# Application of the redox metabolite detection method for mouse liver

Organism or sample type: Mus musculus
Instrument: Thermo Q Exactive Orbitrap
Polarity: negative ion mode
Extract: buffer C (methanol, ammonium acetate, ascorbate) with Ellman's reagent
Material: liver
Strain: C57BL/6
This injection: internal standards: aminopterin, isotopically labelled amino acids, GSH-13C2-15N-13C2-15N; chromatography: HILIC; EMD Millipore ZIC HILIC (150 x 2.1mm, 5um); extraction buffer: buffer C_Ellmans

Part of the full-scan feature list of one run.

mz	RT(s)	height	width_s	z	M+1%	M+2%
321.985	567	7.9e4	3	-	-	-
350.976	567	6.9e4	3	-	-	-
416.947	567	5.7e4	5	-	-	-
275.013	567	3.8e4	3	-	-	-
138.986	568	1.2e5	6	-	-	-
335.017	568	1.0e5	3	-	-	-
171.066	568	4.7e4	60	-	-	-
194.991	568	4.0e4	12	-	-	-
541.023	568	3.9e4	6	-	-	-
342.113	568	3.8e4	14	-	-	-
122.033	568	2.9e4	14	-	-	-
96.009	568	2.9e4	11	-	-	-
324.094	569	1.2e5	14	-	-	-
295.885	569	1.0e5	32	-	-	-
185.969	569	5.7e4	21	-	-	-
130.015	569	5.0e4	23	-	-	-
354.058	569	4.2e4	20	-	-	-
154.015	569	3.9e4	18	-	-	-
107.050	569	3.7e4	32	-	-	-
241.145	569	3.5e4	14	-	-	-
113.061	569	3.3e4	17	-	-	-
276.992	569	3.1e4	8	-	-	-
242.221	569	2.9e4	8	-	-	-
110.985	571	1.8e5	6	-	-	-
369.019	571	3.8e4	11	-	-	-
173.082	571	3.3e4	76	-	-	-
184.968	571	2.4e4	8	-	-	-
353.054	572	3.2e5	24	-	-	-
348.025	572	7.0e4	18	-	-	-
166.029	572	5.3e4	17	-	-	-
391.001	572	3.3e4	9	-	-	-
94.993	572	3.0e4	17	-	-	-
112.961	572	2.4e4	6	-	-	-
308.999	573	2.5e4	14	-	-	-
228.932	574	4.3e4	8	-	-	-
227.071	574	4.1e4	35	-	-	-
232.925	574	2.7e4	18	-	-	-
260.993	575	3.5e5	3	-	-	-
350.976	575	2.0e5	3	-	-	-
321.985	575	1.7e5	3	-	-	-
261.980	575	5.2e4	3	-	-	-
254.221	575	2.7e4	66	-	-	-
229.987	575	2.7e5	3	-	-	-
276.987	575	2.4e5	3	-	-	-
375.038	575	1.7e5	3	-	-	-
110.991	575	1.7e5	6	-	-	-
335.017	575	1.5e5	3	-	-	-
398.957	575	1.2e5	3	-	-	-
416.947	575	1.2e5	3	-	-	-
277.996	575	8.9e4	3	-	-	-
362.993	575	8.0e4	3	-	-	-
181.992	575	8.0e4	6	-	-	-
275.979	575	7.7e4	3	-	-	-
275.013	575	7.3e4	3	-	-	-
506.958	575	6.4e4	5	-	-	-
122.968	575	6.3e4	26	-	-	-
229.959	575	5.9e4	14	-	-	-
527.044	575	5.7e4	3	-	-	-
130.087	575	4.8e4	39	-	-	-
223.028	575	4.6e4	12	-	-	-
332.062	575	4.3e4	3	-	-	-
397.018	575	4.0e4	11	-	-	-
116.080	575	3.7e4	21	-	-	-
168.013	575	3.6e4	12	-	-	-
142.999	575	3.5e4	18	-	-	-
267.233	575	3.5e4	17	-	-	-
280.236	575	3.3e4	6	-	-	-
151.077	575	3.2e4	20	-	-	-
592.979	575	3.2e4	3	-	-	-
165.997	575	3.1e4	24	-	-	-
130.051	575	3.1e4	11	-	-	-
343.967	575	3.0e4	5	-	-	-
353.043	575	3.0e4	5	-	-	-
223.134	575	2.8e4	6	-	-	-
75.045	575	2.7e4	11	-	-	-
278.947	575	2.5e4	5	-	-	-
379.007	575	2.5e4	6	-	-	-
169.087	577	4.5e4	26	-	-	-
169.124	577	4.1e4	24	-	-	-
198.954	577	3.6e4	26	-	-	-
78.959	578	2.3e5	12	-	-	-
254.015	578	6.3e4	11	-	-	-
188.963	578	4.8e4	9	-	-	-
280.020	578	3.5e4	9	-	-	-
465.047	578	2.9e4	9	-	-	-
273.992	578	2.9e4	11	-	-	-
154.087	578	2.8e4	11	-	-	-
344.060	578	2.5e4	12	-	-	-
146.018	578	2.4e4	12	-	-	-
184.968	578	2.4e4	14	-	-	-
487.029	579	3.4e4	9	-	-	-
168.028	580	2.3e5	14	-	-	-
396.971	580	1.2e5	3	-	-	-
208.020	580	6.4e4	9	-	-	-
188.940	580	5.8e4	23	-	-	-
222.915	580	5.5e4	20	-	-	-
154.947	580	4.7e4	36	-	-	-
356.976	580	4.4e4	25	-	-	-
105.936	580	4.3e4	40	-	-	-
220.147	580	3.7e4	11	-	-	-
258.921	580	2.5e4	17	-	-	-
149.061	580	2.4e4	9	-	-	-
560.082	581	3.7e4	9	-	-	-
102.056	581	1.6e5	15	-	-	-
152.060	581	1.2e5	12	-	-	-
104.035	581	6.9e4	17	-	-	-
174.041	581	4.7e4	17	-	-	-
127.040	581	2.9e4	46	-	-	-
346.072	582	2.9e4	12	-	-	-
128.035	583	3.4e5	54	1	7	-
96.977	583	9.4e4	6	-	-	-
332.061	583	3.6e4	8	-	-	-
166.023	583	3.3e4	29	-	-	-
94.993	583	2.9e4	11	-	-	-
226.018	583	2.9e4	15	-	-	-
315.081	583	2.5e4	6	-	-	-
107.934	583	2.4e4	11	-	-	-
236.031	584	3.3e4	11	-	-	-
74.025	584	7.7e4	15	-	-	-
213.982	584	6.0e4	26	-	-	-
140.978	584	4.6e4	24	-	-	-
224.083	584	3.5e4	11	-	-	-
202.004	584	3.3e4	9	-	-	-
163.113	584	2.6e4	89	-	-	-
569.002	585	2.5e4	6	-	-	-
112.040	586	3.4e4	31	-	-	-
320.063	586	2.9e4	16	-	-	-
221.182	586	2.8e4	5	-	-	-
114.020	586	2.4e4	11	-	-	-
525.037	587	3.4e5	14	1	23	-
547.018	587	9.8e4	12	-	-	-
541.001	587	4.2e4	9	-	-	-
278.529	587	4.0e4	11	-	-	-
150.002	587	3.4e4	77	-	-	-
221.118	587	3.1e4	11	-	-	-
251.525	587	2.7e4	6	-	-	-
580.048	588	4.9e4	12	-	-	-
382.045	589	1.1e5	12	2	26	-
137.041	589	8.0e4	14	-	-	-
545.065	589	6.2e4	12	1	25	-
156.030	589	4.6e4	15	-	-	-
127.999	589	3.7e4	51	-	-	-
218.067	589	3.6e4	14	-	-	-
224.023	589	3.3e4	14	-	-	-
103.999	589	3.1e4	23	-	-	-
131.071	589	3.0e4	27	-	-	-
412.065	589	2.9e4	13	-	-	-
133.034	589	2.4e4	11	-	-	-
686.125	590	5.0e4	10	1	35	-
251.024	590	1.2e5	9	-	-	-
320.357	590	7.5e4	4	-	-	-
339.076	590	4.3e4	11	-	-	-
174.089	590	3.5e4	12	-	-	-
719.036	590	3.4e4	11	-	-	-
154.996	590	3.4e4	11	-	-	-
527.033	590	3.4e4	10	-	-	-
260.071	590	3.3e4	9	-	-	-
135.945	590	3.1e4	23	-	-	-
286.050	590	3.0e4	8	-	-	-
213.143	590	2.7e4	6	-	-	-
193.035	590	2.7e4	8	-	-	-
247.094	590	2.7e4	12	-	-	-
94.030	590	2.7e4	6	-	-	-
201.113	590	2.4e4	11	-	-	-
182.059	592	3.0e5	12	-	-	-
332.063	592	1.2e5	6	-	-	-
396.971	592	9.0e4	12	-	-	-
482.040	592	7.1e4	14	-	-	-
963.092	592	6.3e4	12	1	24	-
160.062	592	5.4e4	17	-	-	-
122.985	592	4.2e4	12	-	-	-
197.057	592	4.1e4	15	-	-	-
114.020	592	3.5e4	46	-	-	-
183.103	592	3.4e4	65	-	-	-
113.061	592	3.2e4	20	-	-	-
154.087	592	2.9e4	51	-	-	-
376.042	592	2.7e4	6	-	-	-
205.529	592	2.5e4	14	-	-	-
350.975	592	2.4e4	6	-	-	-
364.991	593	2.1e5	5	-	-	-
675.072	593	1.3e5	9	-	-	-
697.055	593	6.1e4	12	-	-	-
244.059	593	2.2e5	12	1	9	-
155.993	593	1.7e5	19	-	-	-
134.047	593	1.3e5	24	-	-	-
300.049	593	5.3e4	18	-	-	-
170.998	593	5.1e4	11	-	-	-
151.994	593	3.7e4	32	-	-	-
116.035	593	3.4e4	30	-	-	-
435.545	593	3.3e4	11	-	-	-
326.961	593	3.2e4	5	-	-	-
320.692	593	3.1e4	6	-	-	-
345.024	593	3.1e4	9	-	-	-
198.986	593	3.0e4	20	-	-	-
165.997	593	3.0e4	42	-	-	-
159.066	593	2.9e4	35	-	-	-
392.528	593	2.7e4	6	-	-	-
168.013	593	2.6e4	27	-	-	-
169.098	593	2.6e4	6	-	-	-
151.077	593	2.4e4	68	-	-	-
